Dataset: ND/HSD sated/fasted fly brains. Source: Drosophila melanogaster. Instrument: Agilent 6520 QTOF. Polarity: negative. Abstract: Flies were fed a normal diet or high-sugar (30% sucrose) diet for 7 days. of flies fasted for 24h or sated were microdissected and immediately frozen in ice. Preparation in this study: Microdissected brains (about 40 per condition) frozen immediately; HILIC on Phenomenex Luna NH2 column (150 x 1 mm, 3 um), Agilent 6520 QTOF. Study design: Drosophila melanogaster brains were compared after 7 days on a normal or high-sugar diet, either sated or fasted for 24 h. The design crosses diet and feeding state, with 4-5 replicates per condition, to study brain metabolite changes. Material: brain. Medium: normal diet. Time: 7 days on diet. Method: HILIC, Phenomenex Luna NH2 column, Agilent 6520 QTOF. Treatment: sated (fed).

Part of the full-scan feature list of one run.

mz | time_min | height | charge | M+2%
232.925 | 26.43 | 2.7e4 | - | -
258.921 | 26.43 | 1.1e4 | - | -
234.919 | 26.69 | 4.7e3 | - | -
519.849 | 27.03 | 2.5e3 | - | -
439.876 | 27.09 | 2.4e3 | - | -
225.011 | 27.11 | 7.4e3 | 2 | -
440.872 | 27.11 | 4.9e3 | 1 | -
517.851 | 27.11 | 2.9e3 | - | -
397.865 | 27.13 | 7.6e3 | - | -
456.832 | 27.13 | 6.5e3 | - | -
518.849 | 27.13 | 6.0e3 | - | -
337.898 | 27.14 | 8.4e3 | - | -
412.825 | 27.16 | 4.8e3 | - | -
274.881 | 27.16 | 4.1e3 | 1 | 21
314.026 | 27.18 | 7.5e3 | 2 | -
292.892 | 27.19 | 1.9e4 | - | -
396.865 | 27.21 | 2.4e4 | - | -
310.902 | 27.23 | 7.7e3 | 1 | 37
475.842 | 27.23 | 6.8e3 | - | -
398.863 | 27.26 | 5.4e3 | - | -
255.234 | 27.34 | 2.8e3 | 1 | -
923.733 | 27.39 | 2.3e3 | 3 | -
853.436 | 27.44 | 2.4e3 | 1 | -
697.480 | 27.48 | 2.6e3 | 1 | -
248.973 | 27.56 | 9.3e3 | - | -
473.845 | 27.71 | 4.8e3 | - | -
225.012 | 27.78 | 2.7e3 | - | -
210.924 | 27.81 | 3.4e3 | 1 | -
274.881 | 27.91 | 2.9e3 | - | -
288.910 | 27.96 | 3.1e3 | - | -
474.842 | 27.98 | 1.8e4 | - | -
286.912 | 27.98 | 6.1e3 | - | -
208.935 | 27.98 | 6.0e3 | - | -
194.939 | 27.99 | 2.4e3 | - | -
210.925 | 28.01 | 4.0e3 | 1 | -
210.924 | 29.09 | 2.7e3 | - | -
233.924 | 29.63 | 2.4e3 | - | -
352.858 | 29.88 | 2.5e3 | 1 | -
210.925 | 29.94 | 3.0e3 | - | -
1040.040 | 30.41 | 1.8e4 | 1 | -
1040.042 | 30.49 | 2.1e4 | 1 | 5
248.973 | 30.88 | 3.4e3 | - | -
210.922 | 31.31 | 2.5e3 | - | -
473.845 | 31.84 | 2.3e3 | - | -
1040.039 | 31.97 | 2.3e4 | 1 | -
248.975 | 32.11 | 3.1e3 | - | -
210.926 | 32.11 | 2.3e3 | - | -
395.868 | 32.12 | 2.3e3 | - | -
210.924 | 32.46 | 2.6e3 | - | -
1040.039 | 32.59 | 3.9e4 | 1 | 5
967.999 | 32.59 | 2.9e3 | - | -
1002.923 | 32.59 | 2.7e3 | - | -
248.974 | 33.51 | 2.8e3 | - | -
1040.038 | 33.89 | 2.0e4 | 1 | 5
210.924 | 34.22 | 2.4e3 | - | -
248.974 | 34.31 | 3.1e3 | - | -
248.973 | 34.79 | 2.4e3 | - | -
248.974 | 35.36 | 2.7e3 | - | -
210.925 | 36.17 | 2.9e3 | - | -
1040.039 | 36.61 | 1.9e4 | 1 | -
